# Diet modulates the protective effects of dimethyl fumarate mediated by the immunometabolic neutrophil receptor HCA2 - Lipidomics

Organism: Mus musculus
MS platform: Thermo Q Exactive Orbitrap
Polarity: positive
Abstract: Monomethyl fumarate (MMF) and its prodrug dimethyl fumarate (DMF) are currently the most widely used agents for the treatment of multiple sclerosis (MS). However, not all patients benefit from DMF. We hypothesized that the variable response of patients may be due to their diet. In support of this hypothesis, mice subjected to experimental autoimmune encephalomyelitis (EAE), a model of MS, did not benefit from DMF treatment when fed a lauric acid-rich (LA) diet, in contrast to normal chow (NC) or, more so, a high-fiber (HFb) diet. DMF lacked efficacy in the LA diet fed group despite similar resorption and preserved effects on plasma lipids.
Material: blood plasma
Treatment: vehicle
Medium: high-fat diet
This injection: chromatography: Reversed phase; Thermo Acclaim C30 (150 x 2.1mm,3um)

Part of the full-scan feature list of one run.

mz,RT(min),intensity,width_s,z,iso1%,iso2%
968.623,5.51,4.1e5,40,2,162,-
913.841,5.51,3.8e5,55,2,132,-
510.452,5.51,3.5e5,9,-,-,-
1036.674,5.51,3.4e5,71,-,-,-
821.790,5.51,3.4e5,32,-,-,-
1025.668,5.51,3.3e5,35,-,-,-
1060.358,5.51,3.2e5,22,-,-,-
832.796,5.51,3.0e5,35,-,-,-
1045.348,5.51,2.9e5,24,3,177,-
1007.659,5.51,2.9e5,85,-,-,-
880.822,5.51,2.9e5,57,-,-,-
870.066,5.51,2.6e5,57,-,-,-
496.376,5.51,2.5e5,7,-,-,-
880.569,5.51,2.4e5,35,-,-,-
959.126,5.53,1.1e6,31,1,16,-
991.895,5.53,9.2e5,33,2,78,-
590.455,5.53,7.2e5,12,1,38,-
833.049,5.53,6.9e5,55,-,-,-
946.861,5.53,6.3e5,45,2,80,-
968.874,5.53,5.4e5,40,2,97,-
924.848,5.53,5.1e5,49,2,109,-
902.835,5.53,4.3e5,44,-,-,-
924.597,5.53,3.7e5,48,2,146,-
728.589,5.53,3.7e5,8,-,-,-
979.629,5.53,3.3e5,42,2,185,-
963.632,5.53,3.1e5,40,-,-,-
810.533,5.53,2.8e5,37,-,-,-
902.584,5.53,2.7e5,56,2,155,-
389.973,5.53,2.5e5,108,-,-,-
843.553,5.53,2.2e5,32,-,-,-
484.436,5.57,5.7e5,11,-,-,-
788.771,5.57,3.9e5,30,-,-,-
935.602,5.57,3.7e5,48,2,169,-
799.777,5.57,3.5e5,30,-,-,-
959.631,5.60,5.6e5,38,-,-,-
1001.322,5.60,5.2e5,26,3,192,-
981.642,5.60,5.2e5,37,-,-,-
914.093,5.60,5.0e5,50,-,-,-
1030.673,5.60,4.0e5,28,3,132,-
777.764,5.60,3.7e5,30,-,-,-
891.828,5.60,3.4e5,54,2,102,-
959.879,5.60,3.2e5,24,-,-,-
1183.427,5.60,2.6e5,42,-,-,-
799.526,5.60,2.5e5,35,-,-,-
904.599,5.60,2.4e5,47,-,-,-
948.120,5.65,1.0e6,28,2,57,-
937.113,5.65,9.3e5,36,-,-,-
774.565,5.65,8.6e5,25,1,43,-
925.855,5.65,7.7e5,35,2,77,-
959.377,5.65,7.3e5,33,-,-,-
948.371,5.65,6.7e5,31,-,-,-
937.617,5.65,4.2e5,36,-,-,-
1015.997,5.65,4.0e5,31,3,152,-
903.337,5.65,3.7e5,55,-,-,-
1228.796,5.65,3.3e5,33,-,-,-
932.610,5.65,3.2e5,48,-,-,-
870.823,5.65,3.1e5,43,-,-,-
915.605,5.65,3.1e5,45,-,-,-
891.575,5.65,2.8e5,60,2,139,-
1214.455,5.65,2.7e5,32,-,-,-
893.338,5.65,2.7e5,37,-,-,-
1229.131,5.65,2.7e5,22,-,-,-
1257.812,5.65,2.5e5,25,-,-,-
1197.768,5.65,2.5e5,41,-,-,-
948.874,5.65,2.3e5,27,-,-,-
932.861,5.65,2.3e5,48,-,-,-
1243.137,5.65,2.2e5,25,3,119,-
624.447,5.70,1.2e6,11,-,-,-
915.100,5.70,7.4e5,40,-,-,-
441.297,5.70,6.8e5,35,-,-,-
971.971,5.70,5.4e5,35,3,169,-
986.646,5.70,5.4e5,35,3,161,-
910.346,5.70,3.5e5,51,2,88,-
889.090,5.70,2.8e5,47,2,111,-
1185.105,5.70,2.5e5,37,-,-,-
647.512,5.74,2.1e6,11,1,39,-
669.494,5.74,1.2e6,11,-,-,-
755.561,5.74,9.2e5,11,1,49,-
782.496,5.74,8.9e5,11,1,63,-
760.516,5.74,7.3e5,11,1,52,-
877.577,5.74,5.8e5,55,1,56,-
888.585,5.74,5.4e5,51,1,58,-
1184.436,5.74,4.4e5,34,-,-,-
910.597,5.74,4.1e5,52,1,58,-
881.073,5.74,3.5e5,53,2,140,-
818.590,5.74,3.4e5,28,-,-,-
1199.781,5.74,3.3e5,32,-,-,-
900.094,5.74,2.8e5,42,-,-,-
1154.076,5.74,2.5e5,45,-,-,-
651.401,5.79,2.5e6,10,-,-,-
653.396,5.79,8.2e5,11,-,-,-
820.547,5.79,7.4e5,13,1,56,-
855.816,5.79,6.9e5,49,2,75,-
877.326,5.79,6.8e5,49,1,55,-
957.295,5.79,6.2e5,34,3,152,-
903.842,5.79,5.8e5,37,2,60,-
816.575,5.79,5.6e5,35,-,-,-
1169.761,5.79,5.5e5,33,-,-,-
899.339,5.79,5.2e5,47,2,64,-
796.550,5.79,4.9e5,19,1,50,-
867.328,5.79,4.8e5,21,-,-,-
1184.770,5.79,4.2e5,40,-,-,-
1170.095,5.79,4.0e5,35,-,-,-
1199.445,5.79,4.0e5,34,-,-,-
842.590,5.79,4.0e5,48,-,-,-
871.075,5.79,3.5e5,41,-,-,-
840.574,5.79,3.5e5,23,-,-,-
1214.121,5.79,3.5e5,34,-,-,-
1213.786,5.79,3.4e5,33,-,-,-
794.533,5.79,3.3e5,21,-,-,-
1228.461,5.79,3.0e5,35,-,-,-
921.601,5.79,3.0e5,58,1,72,-
859.817,5.79,3.0e5,40,-,-,-
848.810,5.79,2.7e5,38,-,-,-
1090.045,5.79,2.7e5,47,-,-,-
1183.091,5.79,2.4e5,24,1,118,-
867.831,5.79,2.4e5,19,-,-,-
1139.066,5.79,2.3e5,44,3,122,-
1198.103,5.79,2.3e5,50,-,-,-
937.863,5.79,2.2e5,31,-,-,-
360.323,5.84,3.5e6,7,-,-,-
628.431,5.84,1.3e6,13,-,-,-
697.658,5.84,1.2e6,7,-,-,-
772.549,5.84,7.0e5,26,1,44,-
695.510,5.84,6.7e5,10,-,-,-
942.619,5.84,6.1e5,35,3,151,-
927.944,5.84,5.7e5,34,3,159,-
856.068,5.84,5.3e5,28,2,92,-
892.583,5.84,5.0e5,55,2,88,-
881.324,5.84,4.1e5,43,2,126,-
915.351,5.84,3.9e5,35,-,-,-
1080.701,5.84,3.5e5,54,-,-,-
921.352,5.84,3.5e5,50,2,62,-
837.551,5.84,2.9e5,46,2,83,-
1242.801,5.84,2.5e5,33,-,-,-
1119.731,5.84,2.3e5,34,-,-,-
606.449,5.88,4.8e6,15,1,36,8
673.528,5.88,1.6e6,12,1,41,-
833.300,5.88,1.1e6,45,1,50,-
888.333,5.88,5.1e5,52,2,82,-
744.996,5.88,4.9e5,54,-,-,-
898.592,5.88,4.4e5,45,-,-,-
309.278,5.88,4.3e5,68,-,-,-
1140.743,5.88,3.8e5,42,-,-,-
878.082,5.88,3.1e5,54,2,105,-
826.796,5.88,2.9e5,23,-,-,-
815.791,5.88,2.7e5,28,-,-,-
1066.025,5.88,2.7e5,54,-,-,-
829.295,5.88,2.6e5,30,-,-,-
1104.720,5.88,2.6e5,43,1,106,-
1153.742,5.88,2.4e5,46,-,-,-
1154.412,5.88,2.4e5,45,3,142,-
1124.391,5.88,2.3e5,43,3,127,-
990.669,5.92,9.4e5,7,-,-,-
855.313,5.92,9.0e5,47,1,58,-
665.496,5.92,8.6e5,22,-,-,-
822.042,5.92,7.3e5,53,2,146,-
844.055,5.92,7.2e5,53,2,144,-
866.069,5.92,5.9e5,53,2,133,-
855.062,5.92,5.8e5,51,-,-,-
877.830,5.92,4.5e5,53,1,52,-
1140.409,5.92,4.3e5,42,-,-,-
1170.429,5.92,3.2e5,34,-,-,-
1141.078,5.92,2.7e5,27,-,-,-
818.537,5.92,2.7e5,38,-,-,-
848.305,5.92,2.5e5,43,-,-,-
1155.754,5.92,2.4e5,43,-,-,-
602.415,5.96,2.7e6,14,1,31,-
822.293,5.96,1.3e6,45,2,62,-
833.551,5.96,1.2e6,45,2,59,-
855.565,5.96,1.0e6,46,-,-,-
844.306,5.96,1.0e6,48,2,82,-
866.320,5.96,7.4e5,51,2,65,-
811.036,5.96,7.4e5,52,-,-,-
756.254,5.96,7.0e5,44,-,-,-
789.023,5.96,6.9e5,56,-,-,-
913.269,5.96,5.2e5,31,3,145,-
1155.419,5.96,3.5e5,38,-,-,-
817.579,5.96,2.9e5,33,-,-,-
826.546,5.96,2.7e5,57,2,96,-
818.288,5.96,2.6e5,36,-,-,-
979.650,5.96,2.5e5,39,-,-,-
1110.051,5.96,2.5e5,50,3,131,-
543.342,5.96,2.4e5,9,-,-,-
859.311,5.96,2.4e5,48,-,-,-
854.901,5.96,2.3e5,28,-,-,-
811.287,6.00,1.2e6,47,2,62,-
789.274,6.00,1.1e6,48,2,62,-
789.525,6.00,1.1e6,45,2,53,-
833.803,6.00,7.2e5,45,2,75,-
1060.694,6.00,6.6e5,49,3,160,-
898.927,6.00,6.0e5,28,-,-,-
1075.369,6.00,4.3e5,48,3,151,-
1037.345,6.00,3.9e5,40,3,104,-
883.917,6.00,3.4e5,33,3,156,-
1105.055,6.00,3.1e5,37,3,102,-
1066.360,6.00,3.0e5,44,3,113,-
800.531,6.04,1.3e6,43,2,52,-
811.538,6.04,1.3e6,49,2,54,-
1031.343,6.04,1.2e6,45,3,160,-
800.280,6.04,1.2e6,48,2,71,-
778.267,6.04,9.6e5,44,2,67,-
1046.018,6.04,9.6e5,35,3,152,-
1008.331,6.04,5.2e5,37,1,35,-
1090.379,6.04,4.4e5,33,3,113,-
869.575,6.04,3.7e5,45,-,-,-
726.507,6.04,3.1e5,12,-,-,-
818.037,6.04,3.1e5,42,-,-,-
1081.035,6.04,3.0e5,50,3,115,-
859.564,6.04,2.7e5,46,2,86,-
1095.376,6.04,2.4e5,52,3,148,-
723.485,6.04,2.2e5,50,-,-,-
807.031,6.04,2.2e5,39,2,78,-
1002.996,6.08,1.4e6,36,-,-,-
1016.668,6.08,1.4e6,51,3,158,-
767.260,6.08,8.4e5,48,2,58,-
800.029,6.08,7.5e5,53,-,-,-
778.016,6.08,6.4e5,54,2,146,-
767.009,6.08,5.6e5,55,2,149,-
632.465,6.08,5.5e5,15,1,40,-
790.532,6.08,4.3e5,22,-,-,-
1008.666,6.08,4.1e5,38,-,-,-
756.756,6.08,4.1e5,44,-,-,-
978.645,6.08,4.1e5,44,3,113,-
993.320,6.08,3.9e5,42,3,130,-
1231.762,6.08,3.9e5,10,1,99,-
1022.670,6.08,3.6e5,54,3,119,-
1033.020,6.11,8.6e5,25,1,23,-
1033.356,6.11,7.7e5,22,-,-,-
1226.808,6.11,3.8e5,10,1,76,-
1247.737,6.11,2.7e5,10,1,113,-
1001.993,6.14,1.5e6,52,3,159,-
780.554,6.14,1.2e6,13,1,51,-
1032.684,6.14,9.5e5,29,1,42,-
1018.681,6.14,8.5e5,24,-,-,-
964.306,6.14,4.8e5,43,-,-,-
768.015,6.14,4.0e5,37,2,71,-
1007.996,6.14,4.0e5,43,1,49,-
821.554,6.14,3.1e5,15,-,-,-
475.297,6.14,2.8e5,8,-,-,-
820.890,6.14,2.6e5,20,-,-,-
1051.350,6.14,2.2e5,63,3,146,-
1002.662,6.17,2.1e6,36,-,-,-
1019.016,6.17,4.9e5,22,-,-,-
756.003,6.17,4.7e5,61,1,65,-
1037.010,6.17,2.9e5,46,-,-,-
702.507,6.20,1.6e6,13,1,43,12
934.620,6.20,2.9e5,42,1,74,-
724.491,6.20,2.7e5,16,-,-,-
1003.333,6.23,1.2e6,31,3,106,-
1018.345,6.23,1.1e6,24,1,24,-
964.641,6.23,4.1e5,53,1,55,-
805.880,6.23,3.2e5,15,3,118,-
733.990,6.23,2.6e5,62,2,127,-
972.642,6.25,1.8e6,57,3,159,-
987.317,6.25,1.7e6,56,3,155,-
661.528,6.25,9.4e5,11,1,44,-
756.505,6.25,6.7e5,38,2,46,-
745.247,6.25,6.1e5,40,2,53,-
745.499,6.25,4.6e5,48,2,49,-
791.205,6.25,4.3e5,13,3,89,-
734.241,6.25,3.9e5,49,2,60,-
723.234,6.25,3.1e5,28,-,-,-
683.510,6.25,3.0e5,9,1,48,-
757.262,6.25,2.5e5,23,-,-,-
699.544,6.25,2.3e5,26,-,-,-
943.627,6.29,2.6e6,43,1,41,-
957.967,6.29,1.8e6,47,3,155,-
774.565,6.29,1.1e6,22,1,45,-
796.550,6.29,4.5e5,20,1,49,-
934.956,6.29,4.1e5,37,3,87,-
806.573,6.29,3.7e5,15,1,51,-
949.296,6.29,3.5e5,48,3,140,-
963.971,6.29,3.4e5,42,1,69,-
1022.334,6.29,2.9e5,63,-,-,-
750.508,6.29,2.8e5,28,1,51,-
960.650,6.29,2.7e5,22,-,-,-
943.961,6.33,2.2e6,43,-,-,-
928.951,6.33,2.1e6,44,-,-,-
752.523,6.33,7.8e5,22,1,48,-
776.864,6.33,4.5e5,15,3,78,-
905.271,6.33,2.4e5,36,3,129,-
725.560,6.36,5.0e5,11,1,44,-
428.388,6.36,4.3e5,9,-,-,-
446.399,6.36,2.9e5,9,-,-,-
929.286,6.38,1.8e6,44,-,-,-
943.292,6.38,1.7e6,52,1,72,-
920.616,6.38,2.8e5,43,-,-,-
852.554,6.38,2.4e5,9,1,47,-
928.617,6.41,1.5e6,54,-,-,-
944.969,6.41,1.2e6,24,1,20,-
1138.757,6.41,1.1e6,11,1,83,35
1159.686,6.41,9.4e5,11,1,75,37
945.305,6.41,8.2e5,22,-,-,-
1143.711,6.41,7.4e5,9,1,75,30
1358.780,6.41,5.0e5,11,1,81,37
686.182,6.41,4.6e5,11,-,-,-
761.854,6.41,4.4e5,19,3,110,-
945.641,6.41,4.3e5,24,-,-,-
687.183,6.41,3.3e5,11,1,69,-
1380.761,6.41,3.0e5,9,1,68,-
691.539,6.44,1.0e6,13,1,44,-
713.521,6.44,3.0e5,11,-,-,-
913.941,6.50,1.4e6,56,3,130,-
929.621,6.50,1.1e6,51,3,93,-
576.466,6.50,1.0e6,11,1,32,-
620.430,6.50,6.6e5,11,1,32,-
598.448,6.50,4.1e5,9,1,33,-
747.179,6.50,3.9e5,18,3,132,-
626.216,6.50,3.3e5,8,1,44,-
687.544,6.50,3.2e5,20,1,42,-
856.514,6.50,2.3e5,9,-,-,-
899.266,6.54,1.1e6,53,3,139,-
800.580,6.54,1.0e6,35,1,43,-
884.591,6.54,8.9e5,48,3,135,-
870.250,6.54,8.3e5,48,-,-,-
732.504,6.54,3.8e5,18,3,124,-
893.591,6.54,2.5e5,91,-,-,-
592.471,6.57,9.1e5,16,1,34,-
717.829,6.57,3.8e5,18,3,121,-
915.282,6.60,6.8e5,36,3,101,-
1067.729,6.62,2.4e5,16,2,119,-
717.555,6.65,2.8e6,12,1,44,11
594.450,6.65,2.6e6,14,1,33,7
828.555,6.65,2.0e6,12,1,56,-
739.537,6.65,8.3e5,12,1,42,-
869.915,6.65,5.9e5,47,1,66,27
616.432,6.65,5.8e5,12,1,32,-
855.239,6.65,4.0e5,62,1,72,-
850.537,6.65,3.2e5,12,-,-,-
567.439,6.65,3.1e5,12,1,40,-
447.345,6.68,7.1e5,24,1,26,-
870.584,6.68,6.7e5,49,1,41,-
885.595,6.68,5.6e5,45,1,48,-
835.905,6.68,4.1e5,15,3,130,-
885.931,6.68,4.0e5,31,3,100,-
703.154,6.68,3.4e5,16,3,114,-
850.581,6.68,2.7e5,14,3,158,-
566.455,6.71,1.4e6,14,1,30,6
855.909,6.71,4.7e5,49,1,39,-
1261.765,6.71,4.1e5,10,1,68,27
1045.716,6.71,3.7e5,17,2,118,-
840.563,6.71,3.3e5,76,3,105,-
688.813,6.71,3.1e5,20,-,-,-
620.492,6.71,2.8e5,11,1,46,-
871.256,6.71,2.8e5,38,3,99,-
1283.747,6.71,2.4e5,10,1,63,-
588.437,6.71,2.4e5,14,1,30,-
469.329,6.74,7.3e5,10,1,32,-
1023.703,6.74,4.4e5,18,2,113,-
693.529,6.74,3.0e5,14,1,45,-
728.524,6.77,1.3e6,16,1,44,12
821.229,6.77,5.4e5,18,3,127,-
878.571,6.77,5.2e5,14,1,70,20
832.514,6.80,6.2e5,12,1,56,-
688.478,6.80,2.8e5,17,-,-,-
1001.688,6.85,5.1e5,19,2,138,-
824.580,6.88,1.2e6,36,1,53,-
806.887,6.88,8.9e5,19,3,75,-
623.504,6.88,8.9e5,12,-,-,-
802.596,6.88,6.5e5,15,1,51,-
817.644,6.88,5.3e5,12,1,58,-
846.564,6.88,2.9e5,68,1,61,-
697.526,6.91,9.4e6,13,1,41,9
772.549,6.91,2.7e6,15,1,47,-
765.514,6.91,1.1e6,11,1,38,-
791.877,6.91,9.8e5,16,3,127,-
512.468,6.91,8.0e5,12,1,31,-
469.365,6.91,7.2e5,12,1,31,-
794.531,6.91,6.7e5,16,1,45,-
900.560,6.91,4.0e5,10,1,48,-
905.515,6.91,3.1e5,12,1,51,-
901.489,6.91,3.0e5,11,-,-,-
638.452,6.91,2.8e5,11,1,40,-
713.499,6.91,2.4e5,11,-,-,-
778.538,6.96,1.2e7,17,1,49,-
979.675,6.96,5.8e5,20,2,127,-
792.880,6.96,5.2e5,19,-,-,-
868.508,6.96,4.0e5,14,1,55,-
1535.875,6.96,2.5e5,12,1,63,-
1491.870,6.96,2.5e5,16,1,67,-
800.520,6.99,2.0e6,18,1,50,-
957.660,6.99,5.9e5,21,2,118,-
1474.840,6.99,3.3e5,11,1,90,-
753.854,6.99,2.8e5,13,3,74,-
788.548,6.99,2.6e5,7,-,-,-
1210.813,7.03,3.8e6,11,1,84,38
1215.768,7.03,3.3e6,11,1,75,36
1231.742,7.03,1.7e6,8,1,77,39
1484.745,7.03,7.6e5,11,1,59,-
521.381,7.03,6.3e5,9,-,-,-
1252.834,7.03,4.2e5,8,1,66,28
1002.647,7.03,2.7e5,24,2,73,-
1394.776,7.07,8.4e6,11,1,74,37
1389.821,7.07,5.4e6,11,1,81,35
678.506,7.07,4.6e6,13,1,38,10
608.464,7.07,2.7e6,13,1,38,8
599.502,7.07,1.7e6,11,1,41,-
1416.757,7.07,1.7e6,11,1,85,31
792.548,7.07,1.1e6,19,-,-,-
